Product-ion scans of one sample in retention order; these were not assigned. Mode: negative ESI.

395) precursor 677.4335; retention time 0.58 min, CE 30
202.0788:59
203.0864:25
265.1476:6
283.1121:5
409.3120:2
465.3061:3
471.2672:14
472.2680:3
473.2847:9
677.4360:100

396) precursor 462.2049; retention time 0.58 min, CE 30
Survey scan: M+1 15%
96.9601:7
194.0820:13
201.0706:2
202.0788:50
203.0865:26
256.0375:9
265.1483:2
462.2045:100

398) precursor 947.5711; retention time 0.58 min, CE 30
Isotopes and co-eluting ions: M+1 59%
473.2824:100
474.2855:15

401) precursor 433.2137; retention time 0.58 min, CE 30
202.0788:48
203.0864:23
209.0203:72
227.0478:100
228.0517:7
272.0442:6
273.0508:9
311.0675:26
415.1288:7
433.2157:9

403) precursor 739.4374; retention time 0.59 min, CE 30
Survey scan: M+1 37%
96.9601:4
202.0788:3
265.1477:100
266.1509:8
473.2823:5

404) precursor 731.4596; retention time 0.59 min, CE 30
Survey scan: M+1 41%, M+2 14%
96.9602:6
202.0788:24
203.0859:11
265.1478:100
266.1513:7
465.3039:87
466.3081:15
473.2823:8

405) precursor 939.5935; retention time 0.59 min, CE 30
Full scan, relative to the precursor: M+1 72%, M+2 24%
202.0788:13
203.0864:7
465.3037:100
466.3069:15
473.2829:6

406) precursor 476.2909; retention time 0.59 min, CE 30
52.9221:4
78.9591:4
96.9601:2
202.0788:15
203.0858:7
269.0941:7
270.0987:3
476.2917:100

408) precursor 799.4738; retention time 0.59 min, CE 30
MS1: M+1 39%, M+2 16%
202.0788:5
311.1687:4
325.1844:100
326.1875:11
465.3043:8
473.2825:34
474.2864:6

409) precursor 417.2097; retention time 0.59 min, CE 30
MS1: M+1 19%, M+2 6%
93.0343:1
138.0200:1
156.9965:1
202.0788:5
203.0865:2
277.0175:1
278.0213:1
290.0625:1
353.0442:2
417.2101:100

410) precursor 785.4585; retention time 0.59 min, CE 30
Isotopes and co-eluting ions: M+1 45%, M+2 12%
202.0788:13
203.0863:7
311.1684:100
312.1715:10
465.3043:3
473.2820:39
474.2848:8

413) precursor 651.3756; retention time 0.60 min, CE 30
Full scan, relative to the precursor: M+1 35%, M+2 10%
202.0788:15
203.0858:7
311.1685:33
312.1719:4
325.1842:100
326.1874:12
339.1990:45
340.2022:7
571.3822:27
572.3864:6

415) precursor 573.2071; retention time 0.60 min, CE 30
202.0788:67
203.0859:36
265.1477:15
266.1515:4
305.0852:3
325.1855:5
368.0497:5
473.2822:59
474.2856:10
573.2087:100

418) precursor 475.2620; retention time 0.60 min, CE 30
202.0788:100
203.0863:53
269.0949:4

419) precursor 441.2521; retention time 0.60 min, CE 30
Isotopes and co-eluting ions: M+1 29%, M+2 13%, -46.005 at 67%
61.9883:2
78.9593:2
96.9603:5
202.0552:1
202.0788:25
203.0857:14
285.1280:1
339.1971:1
397.0280:4
441.2520:100

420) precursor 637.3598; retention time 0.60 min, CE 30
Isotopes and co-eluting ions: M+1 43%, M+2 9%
202.0788:29
203.0860:13
297.1530:12
311.1685:81
312.1716:11
325.1842:100
326.1872:16
339.1984:16
557.3653:10

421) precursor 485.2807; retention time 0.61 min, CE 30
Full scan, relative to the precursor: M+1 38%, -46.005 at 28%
53.9208:4
74.9120:1
96.9599:2
135.9453:1
202.0788:23
203.0860:10
277.1428:2
349.1819:1
363.3921:1
485.2797:100

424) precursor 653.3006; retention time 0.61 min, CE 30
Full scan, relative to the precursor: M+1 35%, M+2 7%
78.9591:13
202.0788:14
203.0863:7
285.1260:12
311.1681:4
325.1845:10
326.1878:8
339.2002:5
447.1347:7
653.3015:100

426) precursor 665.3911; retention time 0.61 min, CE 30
73.9294:22
74.0409:7
202.0788:54
203.0862:25
325.1844:88
326.1874:9
339.1994:81
340.2044:10
585.3984:100
586.4015:28

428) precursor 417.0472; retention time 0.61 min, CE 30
93.0346:72
138.0197:39
156.9965:52
202.0788:27
277.0176:67
278.0209:17
352.0405:100
353.0439:44
398.0336:20
417.0510:75

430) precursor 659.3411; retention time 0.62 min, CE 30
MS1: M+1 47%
126.9055:5
202.0788:54
203.0861:24
265.1490:5
297.1530:20
311.1687:99
312.1728:12
325.1843:100
326.1880:12
339.1989:15

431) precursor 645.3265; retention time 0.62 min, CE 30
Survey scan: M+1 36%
202.0788:64
203.0856:33
265.1471:5
297.1532:47
298.1572:6
311.1686:100
312.1734:13
325.1842:53
326.1891:7
339.1984:11

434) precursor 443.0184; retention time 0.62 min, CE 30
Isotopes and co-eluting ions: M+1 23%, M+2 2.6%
202.0788:19
203.0862:10
397.0237:5
398.0287:100
399.0257:78
400.0263:8

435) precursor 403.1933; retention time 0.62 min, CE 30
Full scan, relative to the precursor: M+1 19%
80.9649:3
126.9048:3
202.0788:41
203.0863:24
248.0811:3
297.1524:5
325.1851:11
339.2011:12
340.2014:3
403.1968:100

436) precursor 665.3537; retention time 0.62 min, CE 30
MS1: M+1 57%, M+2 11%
73.9293:5
202.0788:38
203.0862:19
325.1843:17
326.1868:5
339.1998:19
340.2031:6
585.3978:31
586.4014:21
665.3546:100

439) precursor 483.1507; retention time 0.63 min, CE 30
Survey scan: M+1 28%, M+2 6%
96.9603:7
171.9835:49
172.9910:16
202.0553:2
202.0788:41
203.0860:22
301.0319:3
325.1877:4
403.1933:12
483.1517:100

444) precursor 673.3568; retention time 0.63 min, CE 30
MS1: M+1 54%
126.9043:13
202.0550:7
202.0788:100
203.0863:46
311.1687:45
325.1847:81
325.2315:5
326.1883:6
339.1999:28
340.2022:5

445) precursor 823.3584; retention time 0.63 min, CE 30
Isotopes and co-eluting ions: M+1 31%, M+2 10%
202.0788:100
203.0858:52
281.2487:61
282.2520:46
283.2600:20
329.2477:28
330.2519:19
473.2824:11
497.1671:89
498.1703:9

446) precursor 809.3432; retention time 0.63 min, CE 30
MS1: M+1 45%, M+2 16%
126.9053:8
171.9847:9
202.0788:100
203.0863:51
311.1702:6
325.1860:6
473.2830:6
483.1551:10
497.1671:91
498.1707:22

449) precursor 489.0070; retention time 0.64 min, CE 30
202.0788:16
203.0858:9
283.1105:5
350.0246:3
361.0459:11
362.0498:5
396.0169:5
442.0106:100
443.0137:51
444.0099:11

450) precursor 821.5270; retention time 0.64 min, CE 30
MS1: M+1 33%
202.0788:35
203.0863:17
281.2487:100
282.2522:61
283.2590:23
327.2323:8
328.2373:12
329.2482:44
330.2522:15
497.1695:14

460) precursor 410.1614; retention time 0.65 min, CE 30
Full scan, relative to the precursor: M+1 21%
61.9884:13
126.9052:10
202.0788:72
203.0863:28
325.1847:100
326.1872:11

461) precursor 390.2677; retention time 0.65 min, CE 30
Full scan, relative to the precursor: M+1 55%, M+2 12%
61.9884:2
80.9649:2
202.0552:2
202.0788:41
203.0858:17
353.8875:1
390.2675:100

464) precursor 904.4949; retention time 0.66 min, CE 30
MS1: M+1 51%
152.9962:6
202.0788:49
203.0861:24
229.1971:4
281.2488:100
282.2509:9
283.2435:17
327.2327:36
328.2378:4
819.5281:4

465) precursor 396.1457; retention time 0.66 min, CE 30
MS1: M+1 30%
61.9884:16
79.9575:4
137.0243:10
202.0551:5
202.0788:100
203.0857:51
311.1688:96
311.2150:3
312.1722:11
369.0432:4

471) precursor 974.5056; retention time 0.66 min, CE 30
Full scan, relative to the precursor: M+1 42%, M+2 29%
153.9816:100
202.0788:80
203.0857:43
227.9976:6
281.2457:4
498.1830:4

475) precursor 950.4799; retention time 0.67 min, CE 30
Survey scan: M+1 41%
152.9961:4
153.9813:16
202.0788:100
202.1018:5
203.0863:46
283.2437:21
327.2322:31
328.2399:4

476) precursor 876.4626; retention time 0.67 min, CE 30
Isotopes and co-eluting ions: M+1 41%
152.9964:4
153.9825:4
202.0788:100
203.0858:47
253.2174:69
254.2204:5
281.2496:12
282.2504:4
283.2444:11
327.2328:26

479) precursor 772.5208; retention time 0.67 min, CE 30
202.0788:9
203.0859:4
279.2329:8
280.2362:3
281.2486:100
282.2511:3

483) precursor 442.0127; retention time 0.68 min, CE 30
397.0258:100

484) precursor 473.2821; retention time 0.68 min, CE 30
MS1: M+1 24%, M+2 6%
61.9882:6
78.9588:8
192.0065:6
202.0788:47
203.0858:26
279.2321:4
281.2484:59
372.0612:4
388.2523:3
473.2816:100

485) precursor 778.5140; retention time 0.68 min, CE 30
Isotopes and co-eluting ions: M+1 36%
202.0788:38
203.0862:18
241.2198:2
281.2490:2
631.1385:1
778.5120:100

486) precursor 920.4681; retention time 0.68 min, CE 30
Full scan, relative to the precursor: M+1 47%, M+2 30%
101.9861:3
152.9967:8
153.9822:5
202.0788:100
203.0862:49
281.2486:59
282.2538:4
283.2445:9
327.2325:16

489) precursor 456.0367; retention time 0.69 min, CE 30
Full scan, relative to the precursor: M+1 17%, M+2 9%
61.9884:14
149.0614:4
202.0788:89
203.0863:48
370.9992:5
371.0586:100
372.0635:11

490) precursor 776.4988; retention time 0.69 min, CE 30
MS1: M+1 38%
202.0788:56
203.0863:24
253.2185:3
281.2489:22
282.2523:22
283.2588:11
301.2168:2
303.2345:3
329.2494:4
776.4997:100

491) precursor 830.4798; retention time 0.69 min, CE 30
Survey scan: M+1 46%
178.9694:3
201.0726:3
202.0788:100
203.0861:40
253.2174:65
254.2226:6
281.2486:61
282.2554:5
745.5050:8

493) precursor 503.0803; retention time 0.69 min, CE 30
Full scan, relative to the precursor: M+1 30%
61.9883:23
153.9814:10
202.0788:41
203.0858:20
261.0225:13
281.2487:34
282.2523:8
345.0748:8
395.0226:6
503.0787:100

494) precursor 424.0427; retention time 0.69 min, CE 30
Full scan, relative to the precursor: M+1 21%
61.9884:52
202.0788:100
203.0863:59
259.1107:9
339.0656:81
339.1992:66
340.0670:6
340.2020:6
361.0473:15
406.0399:4

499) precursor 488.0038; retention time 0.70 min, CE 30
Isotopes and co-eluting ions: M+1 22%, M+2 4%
61.9884:7
153.9815:4
201.0708:4
202.0788:100
203.0862:45
362.0494:5
442.0099:4
443.0133:63
444.0106:56
445.0129:7

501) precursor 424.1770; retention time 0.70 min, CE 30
61.9883:54
202.0549:5
202.0788:100
203.0859:43
259.1098:5
339.0650:45
339.1990:53
340.0681:5
361.0468:6
406.0445:5

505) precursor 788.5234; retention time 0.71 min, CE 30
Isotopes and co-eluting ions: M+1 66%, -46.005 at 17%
152.9965:6
201.0719:3
202.0788:100
203.0863:38
281.2488:8
283.2416:5
301.2158:4
327.2321:14

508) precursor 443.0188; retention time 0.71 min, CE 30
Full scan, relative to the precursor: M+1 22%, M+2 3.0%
202.0788:4
397.0255:100
398.0287:10
443.0189:5

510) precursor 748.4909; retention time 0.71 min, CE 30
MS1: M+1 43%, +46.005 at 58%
171.1036:9
202.0553:6
202.0788:100
203.0864:49
255.2325:16
257.2281:9
281.2489:32
282.2536:9
301.2164:34
464.2795:8

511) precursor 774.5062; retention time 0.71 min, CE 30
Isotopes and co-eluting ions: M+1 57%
152.9966:3
202.0788:79
203.0858:40
281.2485:100
282.2523:31
301.2183:8
327.2339:8
375.2309:6
446.2649:4
464.2779:4

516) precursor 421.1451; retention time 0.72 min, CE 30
61.9884:8
80.9652:46
164.9050:17
196.8939:3
202.0788:100
203.0858:43
284.2689:4
293.0247:6
321.2218:7
421.1468:7

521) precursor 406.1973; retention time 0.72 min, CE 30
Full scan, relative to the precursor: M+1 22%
61.9883:32
80.9653:4
202.0788:100
202.1020:6
203.0859:50
209.0949:4
321.2196:25
383.4455:3

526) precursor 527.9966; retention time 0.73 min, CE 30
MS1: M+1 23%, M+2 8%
61.9887:6
202.0552:6
202.0788:100
202.1022:5
203.0856:45
397.0244:16
443.0182:4
465.0013:22

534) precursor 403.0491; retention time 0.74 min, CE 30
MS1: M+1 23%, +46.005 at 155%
61.9885:8
79.9575:16
96.9602:8
202.0788:100
203.0864:40
262.0288:7
339.2007:6
341.0479:26
360.0411:5
385.0378:3

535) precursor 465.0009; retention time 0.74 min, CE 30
61.9884:5
96.9602:4
181.0067:4
202.0553:6
202.0788:100
203.0863:46
329.2514:3
465.0009:37

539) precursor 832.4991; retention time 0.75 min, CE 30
152.9963:9
202.0788:100
203.0859:53
238.9953:4
255.2336:20
256.2368:4
281.2485:36
282.2522:14
391.2276:9

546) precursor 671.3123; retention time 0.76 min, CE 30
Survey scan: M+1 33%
78.9590:42
202.0788:100
203.0863:39
285.1260:34
323.0240:3
465.0036:4
465.1419:7
671.3058:14

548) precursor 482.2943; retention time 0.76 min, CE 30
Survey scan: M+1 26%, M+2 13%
61.9885:2
78.9191:1
127.0878:3
171.9831:2
183.0661:3
202.0788:11
203.0858:5
245.1298:2
403.1942:2
482.2941:100

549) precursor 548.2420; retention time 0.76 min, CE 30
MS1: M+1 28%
135.9448:3
135.9815:3
183.0665:12
200.0014:3
202.0550:5
202.0788:100
203.0862:41
327.2324:5

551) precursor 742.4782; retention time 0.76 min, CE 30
152.9960:5
202.0553:6
202.0788:100
203.0870:47
253.2174:20
277.2174:10
279.2336:12
281.2477:22
301.2181:4
327.2335:7

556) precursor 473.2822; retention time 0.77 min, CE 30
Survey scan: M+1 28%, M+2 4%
78.9187:5
183.0653:10
201.0703:4
202.0552:4
202.0788:80
203.0863:37
253.2173:16
268.0440:4
281.2483:19
473.2823:100

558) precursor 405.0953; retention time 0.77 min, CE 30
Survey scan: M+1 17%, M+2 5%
139.0764:7
183.0661:100
184.0696:6
200.0023:4

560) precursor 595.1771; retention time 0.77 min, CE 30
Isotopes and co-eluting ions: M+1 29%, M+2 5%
78.9191:8
101.0245:8
183.0663:89
184.0689:7
202.0788:100
203.0857:61
245.0415:13
389.1228:25
411.1030:67
412.1064:6

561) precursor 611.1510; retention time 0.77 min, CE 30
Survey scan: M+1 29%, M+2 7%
78.9192:3
183.0661:88
184.0699:5
202.0788:100
203.0862:49
205.0483:6
349.2442:4
389.1213:36
427.0784:15
611.1463:4

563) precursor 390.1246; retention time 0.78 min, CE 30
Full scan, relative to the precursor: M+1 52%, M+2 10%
78.9188:6
139.0764:6
183.0660:100
184.0694:21
205.0480:7

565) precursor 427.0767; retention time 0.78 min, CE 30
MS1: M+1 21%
78.9189:11
80.9169:6
85.0295:7
139.0763:6
183.0663:82
184.0693:5
202.0788:100
202.1021:5
203.0860:46
325.1857:16

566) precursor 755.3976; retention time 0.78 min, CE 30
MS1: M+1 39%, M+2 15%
99.0088:45
183.0663:5
201.0708:4
202.0788:100
202.1017:5
203.0858:43
281.2498:11

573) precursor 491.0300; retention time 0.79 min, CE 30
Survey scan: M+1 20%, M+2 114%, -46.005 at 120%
78.9188:41
80.9168:47
183.0660:100
184.0692:10
202.0788:52
203.0862:24
268.0435:8
284.9744:46
306.9567:44
389.1230:7

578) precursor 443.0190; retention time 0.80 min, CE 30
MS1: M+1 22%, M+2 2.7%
202.0788:4
397.0255:100
398.0285:11
443.0183:5

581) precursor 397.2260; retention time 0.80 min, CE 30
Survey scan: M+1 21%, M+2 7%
61.9883:4
79.9575:4
141.0668:4
202.0788:90
202.1020:5
203.0860:44
352.0408:100
352.0959:5
397.2258:43

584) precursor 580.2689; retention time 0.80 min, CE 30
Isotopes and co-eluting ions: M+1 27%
78.9188:4
152.9959:4
168.0071:7
183.0664:10
201.0722:5
202.0553:6
202.0788:100
203.0861:45
283.2435:13
327.2343:11

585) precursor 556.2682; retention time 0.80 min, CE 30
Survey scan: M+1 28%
78.9189:4
168.0070:9
183.0665:4
202.0553:6
202.0788:100
202.1022:5
203.0862:48
259.2436:12
303.2329:76
304.2368:8

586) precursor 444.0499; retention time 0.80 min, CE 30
79.9572:3
80.9167:9
202.0788:16
203.0860:8
397.0256:100
398.0286:62
399.0251:13

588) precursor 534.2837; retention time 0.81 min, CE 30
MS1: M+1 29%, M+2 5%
78.9188:4
80.9168:4
139.0764:4
152.9957:3
168.0067:7
183.0662:32
202.0788:11
203.0861:5
281.2486:100
282.2516:10

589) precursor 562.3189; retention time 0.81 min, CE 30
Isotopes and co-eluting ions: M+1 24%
80.9169:5
139.0766:10
183.0662:81
184.0699:6
202.0552:5
202.0788:100
203.0860:48
205.0485:5
428.3262:3

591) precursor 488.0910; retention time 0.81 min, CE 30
75.0089:3
78.9191:12
80.9169:8
99.0091:5
183.0651:4
202.0788:100
203.0860:49
224.0676:8
425.0554:4
442.0095:15

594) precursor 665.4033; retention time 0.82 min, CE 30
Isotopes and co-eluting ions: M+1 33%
152.9964:5
171.1033:9
183.0671:5
199.1340:100
200.1380:8
202.0554:4
202.0788:58
203.0857:35
255.2330:39
483.2719:5

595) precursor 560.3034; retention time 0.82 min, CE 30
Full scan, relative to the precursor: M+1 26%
78.9191:4
139.0770:12
183.0663:80
201.0724:4
202.0788:100
203.0862:49
205.0493:4
306.2515:4
353.0500:4
376.0360:6

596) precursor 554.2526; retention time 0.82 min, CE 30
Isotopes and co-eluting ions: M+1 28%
80.9170:5
168.0067:10
183.0666:7
202.0788:100
203.0864:52
224.0337:4
257.2287:13
270.0405:6
301.2170:52
302.2203:6

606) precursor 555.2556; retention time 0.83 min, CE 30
152.9959:10
168.0070:21
183.0666:8
202.0788:100
203.0861:51
224.0331:10
270.0384:10
301.2172:28
302.2210:16
303.2329:79

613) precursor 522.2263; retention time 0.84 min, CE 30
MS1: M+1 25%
135.9806:35
183.0663:40
202.0788:74
203.0863:37
253.2175:25
254.2208:33
257.2273:31
281.2486:30
301.2174:100
420.0144:24

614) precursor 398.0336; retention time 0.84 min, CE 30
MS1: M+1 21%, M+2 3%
202.0788:14
203.0861:6
352.0403:6
353.0436:100
354.0402:72
355.0419:8

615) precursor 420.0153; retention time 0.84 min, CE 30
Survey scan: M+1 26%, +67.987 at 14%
78.9188:6
80.9170:7
80.9650:13
183.0672:3
202.0788:71
203.0865:37
243.0788:2
420.0157:100

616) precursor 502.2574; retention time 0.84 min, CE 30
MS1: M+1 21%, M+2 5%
78.9190:6
135.9808:9
202.0788:99
202.1021:6
203.0860:51
281.2488:100
282.2523:11
352.0444:15
398.0336:8
420.0136:6

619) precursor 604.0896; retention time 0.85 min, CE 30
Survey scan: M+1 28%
80.9168:3
115.0407:5
202.0788:100
203.0862:44
350.3195:3
352.0403:11
398.0334:12
419.9443:4
420.0156:95
421.0194:12

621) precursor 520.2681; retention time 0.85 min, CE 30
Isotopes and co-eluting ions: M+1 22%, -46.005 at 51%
183.0664:15
202.0788:100
203.0865:59
253.2175:62
254.2206:5
352.0392:18
404.1301:6
484.0849:17
502.0962:39
503.0995:11

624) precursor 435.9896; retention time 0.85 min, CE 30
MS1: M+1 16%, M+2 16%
78.9192:5
80.9169:5
100.9497:3
171.9148:3
202.0553:6
202.0788:100
203.0862:54
389.3528:5
435.9899:56

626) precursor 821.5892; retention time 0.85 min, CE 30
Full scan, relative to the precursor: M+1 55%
99.0087:70
183.0657:4
202.0788:100
202.1021:5
203.0864:50
320.8459:3

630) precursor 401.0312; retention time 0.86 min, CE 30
78.9190:5
202.0788:38
203.0862:20
329.0494:12
352.0394:4
354.0406:100
355.0414:29

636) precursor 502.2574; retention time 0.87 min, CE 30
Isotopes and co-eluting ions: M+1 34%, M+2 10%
61.9884:10
78.9187:4
78.9594:6
135.9802:4
183.0656:4
202.0788:100
202.1020:5
203.0860:59
281.2488:64
282.2520:25

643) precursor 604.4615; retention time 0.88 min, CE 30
78.9188:7
80.9168:7
202.0788:31
203.0859:15
350.2377:7
352.0406:9
398.0337:9
420.0152:67
421.0183:11
604.4611:100

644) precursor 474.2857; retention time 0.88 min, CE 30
78.9193:6
135.9810:7
192.0072:6
202.0788:100
203.0866:43
253.2173:52
254.2210:7
281.2486:53
282.2548:6
474.2850:39

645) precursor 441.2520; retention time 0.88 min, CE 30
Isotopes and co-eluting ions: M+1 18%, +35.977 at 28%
78.9186:32
132.0821:3
202.0552:6
202.0788:100
203.0856:51
339.2013:9
441.2548:29

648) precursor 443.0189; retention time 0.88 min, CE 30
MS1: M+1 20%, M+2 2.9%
78.9189:5
80.9168:3
202.0788:5
397.0257:100
398.0287:12
443.0184:6

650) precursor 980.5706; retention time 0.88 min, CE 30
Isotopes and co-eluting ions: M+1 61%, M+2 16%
202.0788:100
203.0867:46
698.9229:3
830.7757:3

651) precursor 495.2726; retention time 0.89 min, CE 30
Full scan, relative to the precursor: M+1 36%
61.9884:5
80.9171:11
152.9962:14
183.0659:6
184.9386:5
202.0788:100
203.0861:53
281.2486:33
282.2556:5
303.2332:10

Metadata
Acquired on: Thermo Orbitrap Exploris 120
Run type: pooled QC
Run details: chromatography: HILIC; ACQUITY UPLC BEH Amide (150 x 2.1 mm, 1.7 μm); material: Tumor cells
Project: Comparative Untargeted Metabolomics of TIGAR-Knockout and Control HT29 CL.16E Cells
